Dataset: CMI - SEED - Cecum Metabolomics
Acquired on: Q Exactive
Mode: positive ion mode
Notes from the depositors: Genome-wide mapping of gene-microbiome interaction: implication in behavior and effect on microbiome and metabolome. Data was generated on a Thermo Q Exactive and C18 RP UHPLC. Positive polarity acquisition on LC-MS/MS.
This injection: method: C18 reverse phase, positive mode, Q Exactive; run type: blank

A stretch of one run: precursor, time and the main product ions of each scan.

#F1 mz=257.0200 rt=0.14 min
mz,intensity
111.089,999
189.031,312
140.068,193
252.739,45
59.977,41
63.082,40

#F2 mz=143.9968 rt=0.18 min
mz,intensity
84.960,999
122.019,226
120.024,200
102.970,155
102.948,84
97.008,71
120.981,54
83.930,48
84.938,41
121.966,24
125.964,22
119.951,21

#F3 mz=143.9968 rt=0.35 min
mz,intensity
84.960,999
120.024,348
122.019,276
102.970,184
97.008,111
120.981,72
102.948,48
102.013,23

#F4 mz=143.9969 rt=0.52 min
mz,intensity
84.960,999
120.024,349
122.019,314
102.970,182
97.008,95
121.967,56
120.981,54
102.013,25

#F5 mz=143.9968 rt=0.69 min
mz,intensity
84.960,999
120.024,357
122.019,275
102.970,175
97.008,100
120.981,59

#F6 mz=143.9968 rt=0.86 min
mz,intensity
84.960,999
120.024,335
122.019,334
102.970,174
97.007,92
121.966,38
120.981,23

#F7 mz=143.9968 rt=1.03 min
mz,intensity
84.960,999
122.019,321
120.024,274
102.970,201
97.008,89
120.981,69
121.966,43

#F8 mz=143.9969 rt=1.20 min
mz,intensity
84.960,999
120.024,346
122.019,297
102.970,198
97.008,82
120.981,64

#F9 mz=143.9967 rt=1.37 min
mz,intensity
84.960,999
120.024,412
122.019,298
102.970,213
97.008,108
120.980,51
102.013,21
78.997,21

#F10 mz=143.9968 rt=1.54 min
mz,intensity
84.960,999
120.024,332
122.019,282
102.970,161
97.008,92
120.981,43
121.966,37
56.965,23

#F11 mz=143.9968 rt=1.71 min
mz,intensity
84.960,999
120.024,334
122.019,312
102.970,149
97.008,111
120.981,65
102.013,42
121.966,23

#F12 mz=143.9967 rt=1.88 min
mz,intensity
84.960,999
120.023,544
122.019,540
102.970,165
121.966,157
97.008,151
120.981,37
102.013,33
60.958,27
62.929,21

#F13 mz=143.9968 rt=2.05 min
mz,intensity
84.960,999
122.019,981
121.966,825
120.024,494
97.008,222
79.018,199
102.970,183
60.958,173
62.929,131
103.955,130
88.023,52
103.054,50
99.044,43
98.060,37

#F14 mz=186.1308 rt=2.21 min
mz,intensity
163.115,999
122.964,691
186.128,556
93.037,545
79.021,544
120.965,253
75.026,227
95.016,209
88.021,197
61.011,176
145.105,135
62.990,133
83.086,122

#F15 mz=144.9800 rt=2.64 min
mz,intensity
121.966,999
62.929,192
103.956,130
144.982,37

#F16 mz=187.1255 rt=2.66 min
mz,intensity
187.123,999
88.021,593
122.964,361
83.086,141
145.980,64
157.050,39
154.954,38
78.047,35
88.113,34

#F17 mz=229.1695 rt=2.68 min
mz,intensity
229.170,999
71.983,32
64.056,30

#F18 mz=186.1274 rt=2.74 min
mz,intensity
186.127,999
122.964,174
88.022,146
121.966,59
83.086,35

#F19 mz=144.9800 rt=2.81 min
mz,intensity
121.966,999
62.929,197
103.956,138
144.982,39

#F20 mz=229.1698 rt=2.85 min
mz,intensity
229.170,999
52.933,25

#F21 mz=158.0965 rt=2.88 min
mz,intensity
158.097,999
117.960,133
102.091,63
116.971,29
83.053,29
73.916,28
76.933,28
72.103,25

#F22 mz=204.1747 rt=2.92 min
mz,intensity
204.175,999
113.964,846
131.974,313
134.096,32
137.960,26
154.990,25
173.043,22

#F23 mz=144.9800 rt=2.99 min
mz,intensity
121.966,999
62.929,203
103.955,121
144.982,42

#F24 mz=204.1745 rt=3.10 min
mz,intensity
204.174,999
113.964,703
131.974,217
154.990,75
172.804,20
64.925,18

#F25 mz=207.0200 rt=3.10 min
mz,intensity
115.964,999
133.975,259
184.002,89
151.846,38
148.112,36

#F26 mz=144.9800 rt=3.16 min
mz,intensity
121.966,999
62.929,174
103.955,126
144.983,37

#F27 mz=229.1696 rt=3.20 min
mz,intensity
229.170,999
225.257,39
53.902,26

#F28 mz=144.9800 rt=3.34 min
mz,intensity
121.966,999
62.929,151
103.955,115
144.982,30

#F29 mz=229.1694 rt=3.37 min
mz,intensity
229.170,999
69.895,32
116.923,31
64.933,28

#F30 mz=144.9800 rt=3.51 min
mz,intensity
121.966,999
62.929,184
103.955,172
144.982,49
120.965,22

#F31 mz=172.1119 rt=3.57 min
mz,intensity
172.112,999
89.071,83
72.045,83
116.972,35
87.019,16

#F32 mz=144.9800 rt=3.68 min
mz,intensity
121.966,999
62.929,201
103.955,108
120.965,28
144.982,27

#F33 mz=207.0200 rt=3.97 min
mz,intensity
115.964,999
133.975,301
184.002,105
165.992,61
156.991,33
125.164,22

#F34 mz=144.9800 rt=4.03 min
mz,intensity
121.966,999
62.929,151
103.955,151
144.982,24
120.965,24

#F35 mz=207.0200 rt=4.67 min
mz,intensity
115.964,999
133.975,265
184.002,86
116.972,41
165.991,34

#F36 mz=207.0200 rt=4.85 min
mz,intensity
115.964,999
133.974,278
184.002,44
165.991,33
156.990,25
116.972,25
90.870,24
113.956,23
78.948,21
72.091,21

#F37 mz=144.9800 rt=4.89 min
mz,intensity
121.966,999
62.929,255
103.955,126
120.965,47
144.981,24
122.146,22

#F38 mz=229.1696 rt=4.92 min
mz,intensity
229.170,999
221.859,39
183.840,37
52.980,31

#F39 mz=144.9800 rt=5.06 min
mz,intensity
121.966,999
62.929,161
103.955,115
120.965,85

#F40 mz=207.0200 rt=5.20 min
mz,intensity
115.964,999
133.974,267
184.001,102
165.990,58
173.939,29
151.112,25

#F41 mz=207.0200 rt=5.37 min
mz,intensity
115.964,999
133.974,229
184.002,107
116.972,31
165.991,26

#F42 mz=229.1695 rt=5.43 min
mz,intensity
229.170,999
80.063,32
100.999,31
71.005,31

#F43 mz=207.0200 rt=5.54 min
mz,intensity
115.964,999
133.975,234
184.001,124
165.991,83
156.990,29
168.069,25
168.193,24
142.975,23

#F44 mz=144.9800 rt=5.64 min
mz,intensity
121.966,999
62.929,171
120.965,138
103.956,136
122.963,27
144.983,24

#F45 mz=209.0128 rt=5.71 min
mz,intensity
117.959,999
135.970,283
167.093,262
150.067,184
166.098,148
185.997,89
168.077,75
167.987,70
167.081,59
192.115,46
133.975,42
197.859,41
115.964,41
125.082,34

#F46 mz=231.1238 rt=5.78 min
mz,intensity
231.126,999
189.113,310
148.087,284
107.061,154
190.098,143
149.071,128
150.066,122
149.083,105
172.088,101
174.128,43
121.076,35
150.077,34
214.098,34
122.071,31

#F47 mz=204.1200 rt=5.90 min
mz,intensity
113.964,999
131.974,404
154.990,101
122.071,89
72.937,68
112.967,49
187.099,35
163.098,32
162.103,25
90.948,25
130.977,21

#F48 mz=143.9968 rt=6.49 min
mz,intensity
122.019,999
84.960,908
121.966,843
120.024,366
102.970,177
62.929,168
97.008,161
103.956,117
79.018,107
120.965,84
60.958,61
78.997,52
120.981,45
88.023,26

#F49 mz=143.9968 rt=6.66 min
mz,intensity
84.960,999
122.019,759
120.024,544
121.966,280
97.008,191
102.970,152
120.981,66
120.965,62
78.997,58
102.014,52
62.930,47
103.956,42
60.958,42
102.948,24

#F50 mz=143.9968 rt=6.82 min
mz,intensity
84.960,999
122.019,407
120.024,347
102.970,185
121.966,108
97.008,102
102.948,58
120.981,48
83.930,38
78.997,22
84.938,21
102.013,20

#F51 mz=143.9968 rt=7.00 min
mz,intensity
84.960,999
122.019,370
120.024,269
102.970,194
97.008,107
120.981,76
102.948,41
102.013,41
121.966,32
84.938,20

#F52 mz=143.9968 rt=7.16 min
mz,intensity
84.960,999
120.024,354
122.019,354
102.970,173
97.008,97
120.981,73
121.966,59
102.948,48
102.013,20

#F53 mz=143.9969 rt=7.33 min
mz,intensity
84.960,999
120.024,310
122.019,286
102.970,155
97.008,105
120.981,65
56.965,45
121.966,40
83.930,23
102.013,21

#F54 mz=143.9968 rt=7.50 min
mz,intensity
84.960,999
120.024,312
122.019,295
102.970,199
97.008,97
120.980,72
102.013,40
102.948,40
121.966,37
60.958,20

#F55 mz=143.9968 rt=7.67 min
mz,intensity
84.960,999
120.024,311
122.019,309
102.970,219
97.008,78
120.981,54
121.967,53

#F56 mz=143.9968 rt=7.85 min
mz,intensity
84.960,999
122.019,344
120.024,338
102.970,194
97.008,95
121.966,62
120.981,48

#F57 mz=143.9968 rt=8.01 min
mz,intensity
84.960,999
120.023,395
122.019,330
102.970,206
97.008,81
120.981,66

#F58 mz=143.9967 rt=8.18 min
mz,intensity
84.960,999
120.024,276
122.019,264
102.970,181
97.007,89
120.981,43

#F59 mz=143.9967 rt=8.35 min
mz,intensity
84.960,999
120.023,307
122.019,273
102.970,160
97.008,103
120.981,42
78.997,41
121.966,37
102.013,22

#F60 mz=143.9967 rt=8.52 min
mz,intensity
84.960,999
120.024,328
122.019,305
102.970,159
97.008,102
120.981,59
102.013,39

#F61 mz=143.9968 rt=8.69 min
mz,intensity
84.960,999
120.024,343
122.019,296
102.970,197
97.008,95
120.981,60
102.013,45
121.967,34

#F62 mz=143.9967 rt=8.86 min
mz,intensity
84.960,999
120.024,328
122.019,290
102.970,199
97.008,126
120.981,53
102.013,21

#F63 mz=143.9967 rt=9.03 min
mz,intensity
84.960,999
120.024,365
122.019,266
102.970,147
97.007,92
120.981,58
102.013,24

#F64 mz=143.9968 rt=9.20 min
mz,intensity
84.960,999
122.019,329
120.024,257
102.970,164
97.008,92
120.981,67
102.013,22
121.966,20

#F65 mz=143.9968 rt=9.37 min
mz,intensity
84.960,999
120.024,336
122.019,329
102.970,181
97.008,144
120.981,52
121.966,44

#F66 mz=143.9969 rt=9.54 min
mz,intensity
84.960,999
120.024,323
122.019,301
102.970,165
97.007,87
78.997,21
120.981,20

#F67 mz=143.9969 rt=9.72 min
mz,intensity
84.960,999
120.023,348
122.019,302
102.970,191
97.008,83
120.981,38

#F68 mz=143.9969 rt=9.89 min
mz,intensity
84.960,999
122.019,585
120.024,471
121.966,179
102.970,154
97.008,141
120.981,38
102.013,36
62.929,33
60.958,28
103.956,23
78.997,20

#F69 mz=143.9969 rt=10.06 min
mz,intensity
84.960,999
122.019,936
121.966,866
120.024,503
97.007,254
60.958,199
102.970,196
62.929,173
103.955,165
79.018,86
120.965,44
78.997,36
88.024,36
123.064,33

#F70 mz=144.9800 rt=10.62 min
mz,intensity
121.966,999
62.929,190
103.956,124
144.982,45

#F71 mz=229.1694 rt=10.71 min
mz,intensity
229.170,999
228.232,234
228.175,100
229.234,59

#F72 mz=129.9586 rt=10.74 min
mz,intensity
87.004,999
113.964,415
77.999,124
96.009,99
72.938,77
88.076,63
86.006,24
106.943,24
84.081,21
88.932,21
111.969,20
89.060,20

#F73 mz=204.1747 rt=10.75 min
mz,intensity
113.964,999
204.175,501
131.974,390
154.990,98
72.937,66

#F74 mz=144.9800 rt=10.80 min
mz,intensity
121.966,999
62.929,207
103.956,130
144.982,44

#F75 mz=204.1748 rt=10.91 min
mz,intensity
204.175,999
113.964,681
131.974,383
154.991,39
72.937,39
148.113,28
145.975,22
121.089,22
50.033,17

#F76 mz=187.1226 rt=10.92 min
mz,intensity
187.123,999
122.965,300
88.022,283
112.128,46
83.086,44

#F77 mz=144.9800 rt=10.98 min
mz,intensity
121.966,999
62.929,197
103.956,141
144.982,44

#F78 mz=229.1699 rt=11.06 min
mz,intensity
229.170,999
121.952,39
61.968,31

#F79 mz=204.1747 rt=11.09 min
mz,intensity
204.175,999
113.964,705
131.974,321
154.990,38
134.096,34
148.113,28
72.937,26
121.877,22
99.947,21
82.902,20
112.143,17

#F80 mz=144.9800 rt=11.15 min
mz,intensity
121.966,999
62.929,195
103.956,129
144.982,37
120.965,34

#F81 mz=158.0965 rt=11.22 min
mz,intensity
158.097,999
117.960,147
115.964,37
76.933,37

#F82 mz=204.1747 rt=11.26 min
mz,intensity
204.175,999
113.964,494
131.974,197
154.990,33
72.937,26
148.112,24

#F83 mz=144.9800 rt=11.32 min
mz,intensity
121.966,999
62.929,205
103.956,135
120.965,38
144.982,32

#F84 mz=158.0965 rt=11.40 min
mz,intensity
158.097,999
117.960,165
155.087,51
76.934,48
134.986,47
140.880,44
115.964,43
101.850,38

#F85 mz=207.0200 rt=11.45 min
mz,intensity
115.964,999
133.974,333
165.991,58
184.001,55
156.990,34
153.027,26
130.063,25

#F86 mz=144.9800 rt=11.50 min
mz,intensity
121.966,999
62.929,208
103.955,134
120.965,42
144.982,20

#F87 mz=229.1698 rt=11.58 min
mz,intensity
229.169,999
168.108,56
68.076,52

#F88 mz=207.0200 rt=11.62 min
mz,intensity
115.964,999
133.975,310
165.991,107
184.002,34
193.022,31
93.897,29
128.996,27
84.904,23

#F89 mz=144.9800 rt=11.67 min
mz,intensity
121.966,999
62.929,192
103.956,151
144.982,57
120.965,25

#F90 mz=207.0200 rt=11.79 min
mz,intensity
115.964,999
133.974,350
184.002,91
165.992,40
122.946,24
69.888,22
69.100,21

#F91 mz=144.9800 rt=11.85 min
mz,intensity
121.966,999
62.929,169
103.956,156
120.965,29

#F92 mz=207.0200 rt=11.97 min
mz,intensity
115.964,999
133.974,385
184.002,124
165.991,50
116.972,33
64.913,25
146.185,24
88.965,24
84.945,23
76.111,23

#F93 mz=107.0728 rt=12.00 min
mz,intensity
107.073,999
92.049,89
79.054,20
92.066,16
79.028,14
